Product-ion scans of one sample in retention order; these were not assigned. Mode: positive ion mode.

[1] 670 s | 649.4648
155.0003 5
167.0704 6
211.0605 5
213.0753 15
322.1660 6
423.1918 7
425.2132 10
462.2871 8
535.3221 10
537.3416 14
589.4457 8
590.4607 6
647.4465 28
649.4620 100

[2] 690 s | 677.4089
90.9780 13
117.0923 22
235.1526 12
248.9953 12
353.1383 13
404.9185 14
406.3679 12
430.0913 15
437.4069 15
631.3924 13
658.4879 21
659.4955 18
675.4739 25
677.4100 100

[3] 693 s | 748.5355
79.0509 16
211.0561 18
226.9535 16
251.0897 27
554.4129 23
568.9114 18
619.3670 18
632.4113 19
702.4083 58
703.4132 18
744.5366 25
745.5317 19
746.5663 19
748.5347 100

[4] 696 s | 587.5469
90.9764 11
115.0769 12
177.0448 11
218.9176 19
324.9737 13
331.1812 12
386.1757 10
454.8057 10
519.3967 10
526.2283 11
526.3879 11
584.3181 12
584.4527 12
587.5486 100

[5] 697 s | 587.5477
117.0944 12
135.0119 11
148.0392 14
158.9641 25
163.0011 13
184.8824 12
199.1378 17
226.9547 11
239.1322 11
241.1006 11
246.0490 12
321.0399 14
567.3502 11
587.5474 100

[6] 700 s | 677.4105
134.0210 13
185.9549 12
200.9548 12
229.1291 14
283.2698 14
483.5456 12
497.2805 12
562.9617 14
640.3694 14
666.7902 12
675.4623 13
675.4968 14
675.5447 25
677.4082 100

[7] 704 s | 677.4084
86.8928 15
109.1023 14
189.0741 15
242.2875 14
265.1985 14
285.2667 13
314.3435 15
323.2023 13
510.5414 17
565.0046 19
631.3950 12
675.3404 12
675.4740 12
677.4162 100

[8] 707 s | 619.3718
321.1942 14
413.1738 10
433.9808 10
438.2901 14
444.2658 10
463.4753 13
508.6580 11
565.8995 10
571.3651 11
573.3557 19
574.4532 11
582.3657 12
617.3937 11
619.3669 100

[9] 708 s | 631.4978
158.9623 21
280.9487 17
418.2469 30
474.3140 100
475.3129 28
530.3716 71
531.3795 35
586.4381 47
586.5407 16
587.4445 18
628.4166 18
628.7928 17
629.0948 18
629.3688 15

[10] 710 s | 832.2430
221.0912 29
239.0930 53
281.0537 24
295.1024 23
299.0649 34
355.0713 100
356.0764 25
359.0203 27
430.0980 27
503.1095 22
504.1072 24
577.1229 20
587.4380 20
832.2331 43

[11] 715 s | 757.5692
184.0700 14
213.8271 16
216.9226 19
226.9493 14
268.9609 18
302.8482 15
312.0290 14
329.2454 17
369.2055 15
432.2401 15
516.3799 14
566.9727 15
597.3800 16
757.5703 100

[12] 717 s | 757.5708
115.0750 11
135.0054 10
146.9797 13
158.9653 16
164.0130 10
226.9551 24
227.9509 10
278.2035 10
350.0788 11
352.9038 14
429.0911 10
539.8512 11
755.8608 10
757.5676 100

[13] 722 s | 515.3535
158.9578 11
162.0481 12
176.0649 24
206.0869 12
226.9518 16
244.0541 10
245.0022 13
283.2753 12
310.9931 11
313.0367 11
367.1523 15
408.3253 11
475.4211 11
515.3538 100

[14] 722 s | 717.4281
140.9596 16
151.1127 45
178.0279 16
226.9550 24
329.2457 16
343.0143 16
489.2625 18
497.2796 100
497.3819 20
498.2845 36
499.2923 22
577.5130 16
578.5146 17
661.5336 15

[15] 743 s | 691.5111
132.9870 7
175.0323 7
184.8891 7
226.9538 23
318.9868 7
391.1645 8
444.4152 6
464.9214 6
577.3621 7
579.3914 9
670.4017 7
689.4401 12
689.4918 31
691.5125 100

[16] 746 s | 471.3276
90.9754 12
107.0828 15
126.1089 14
132.9844 13
140.0706 12
176.0671 12
196.9832 16
199.0280 14
202.0232 17
213.0218 13
265.9818 14
337.0272 14
469.3129 15
471.3279 100

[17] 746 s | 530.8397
90.9754 17
106.9511 9
157.1210 9
158.9637 41
162.0504 8
174.0104 8
176.0644 9
226.9499 100
258.9034 10
269.9616 9
272.9716 11
385.9521 8
490.3557 8
514.5094 9

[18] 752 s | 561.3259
139.0336 13
149.0284 15
158.9631 29
162.0520 29
176.0735 14
185.0996 20
222.9845 13
286.8784 18
358.2011 13
515.3367 20
516.4130 15
559.3829 53
559.5164 59
561.3256 100

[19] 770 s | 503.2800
119.0838 15
158.9654 17
159.9695 13
162.0535 12
165.1628 14
184.8905 12
257.1027 12
286.2036 12
298.9747 12
399.2329 12
457.2754 31
459.2970 13
501.3537 15
503.2828 100

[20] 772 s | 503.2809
162.0554 17
162.9982 13
183.0538 12
203.0642 12
221.1491 15
241.1031 12
364.9571 12
369.2535 12
437.2103 13
457.2776 22
458.2823 11
458.3383 13
501.3643 25
503.2810 100

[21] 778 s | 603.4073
134.9980 17
158.9639 14
163.0315 15
176.0646 15
184.9796 16
226.9479 19
243.9424 14
305.2982 17
355.0719 17
467.0065 14
537.3842 29
538.3943 29
601.4570 19
603.4050 100

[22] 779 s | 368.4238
85.0990 8
162.9985 10
176.0654 10
184.8917 14
185.8864 12
202.0093 10
212.0280 10
234.8903 8
248.7629 8
297.1798 6
324.3242 8
325.3266 22
346.7751 9
368.4247 100

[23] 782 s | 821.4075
114.1318 6
158.0995 10
158.9639 6
161.1106 6
314.0400 5
352.8939 6
416.1353 5
480.8460 6
575.6951 6
607.7674 5
685.4341 100
685.6053 5
686.4405 35
687.4431 17

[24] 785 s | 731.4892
87.0427 3
663.4599 2
685.4333 4
686.3187 2
686.4366 100
686.5317 3
687.4408 91
687.5609 3
688.4440 29
689.4485 4
704.4487 3
727.4808 2
728.4652 3

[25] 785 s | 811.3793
149.0687 11
151.0875 13
152.0796 11
203.1266 10
235.2070 10
299.1292 11
314.1911 10
537.3897 11
551.3503 12
685.4327 100
686.4354 35
687.1808 11
687.4371 19
809.4332 12

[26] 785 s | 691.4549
216.9274 6
352.8923 9
363.9365 6
465.7223 5
551.6070 6
624.9858 7
663.4463 26
663.9921 5
686.4350 8
687.4387 94
687.5367 6
688.4393 100
689.4458 23
691.4481 8

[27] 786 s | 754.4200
88.0436 9
90.9756 9
216.9250 12
359.1181 9
551.3278 12
552.3257 9
607.3895 26
608.3992 10
663.4450 19
664.4600 19
685.4315 100
686.4465 35
687.4535 10
688.4454 11

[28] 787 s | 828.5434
62.9871 12
124.0850 36
125.9084 13
163.0977 11
165.1125 36
166.0983 100
167.1011 17
200.1181 10
226.9506 21
352.8930 14
362.9274 11
685.4442 29
686.4467 19
688.4559 11

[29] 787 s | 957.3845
158.9632 8
210.0961 10
226.9510 100
229.1435 12
244.8345 9
252.8736 12
255.1656 13
276.9212 9
291.1794 10
294.9370 19
685.4389 15
686.4374 17
825.5485 12
848.9532 12

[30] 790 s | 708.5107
439.2025 8
495.2654 55
496.2663 22
551.3271 100
552.3318 29
553.3327 4
607.3904 90
608.3931 38
609.3962 11
663.4531 89
663.5343 4
664.4564 51
665.4527 11
708.5116 5

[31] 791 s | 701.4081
90.9751 7
104.9521 8
158.9639 32
211.9788 7
226.9517 100
227.9521 10
294.8680 10
294.9424 17
362.9288 17
363.0122 10
363.9238 12
431.9150 11
698.4590 7
701.4084 18

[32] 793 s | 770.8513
90.9773 9
109.0762 12
110.0750 22
158.9624 17
226.9188 7
226.9507 100
354.8921 8
362.9269 31
430.9139 31
498.8985 19
499.9062 9
514.8978 7
566.8880 10
634.8102 8

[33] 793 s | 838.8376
158.9652 17
176.1207 19
178.1236 25
179.1308 12
226.9511 100
227.0681 11
287.2944 11
294.9361 12
362.9239 86
363.9248 14
430.9138 68
488.8870 11
498.8976 24
701.4149 13

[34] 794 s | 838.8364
88.0825 13
158.9617 19
172.0908 13
178.1221 33
178.1570 12
217.9708 13
226.9508 100
292.8430 12
294.9402 17
362.9234 66
380.8178 14
429.8427 12
430.9137 39
566.8853 19

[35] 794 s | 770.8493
106.0853 14
195.0025 13
218.9169 16
226.7837 14
226.9484 100
227.9541 13
294.9344 14
362.9268 29
430.8448 14
430.9133 34
431.0346 14
433.7587 13
498.9031 17
656.7784 13

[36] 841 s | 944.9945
136.0716 38
175.0293 40
413.1270 42
434.9520 49
444.4518 62
668.6306 37
671.6926 41
741.3782 34
748.1977 43
764.5334 37
779.9736 37
786.2097 51
842.0260 34
945.0055 100

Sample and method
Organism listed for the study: Homo sapiens
MS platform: maXis
Preparation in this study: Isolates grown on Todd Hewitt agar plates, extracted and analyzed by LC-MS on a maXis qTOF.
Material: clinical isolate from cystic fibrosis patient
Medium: Todd Hewitt agar
Dataset: CF Strains Todd Hewitt Agar
Keywords: Cystic fibrosis, bacterial isolates
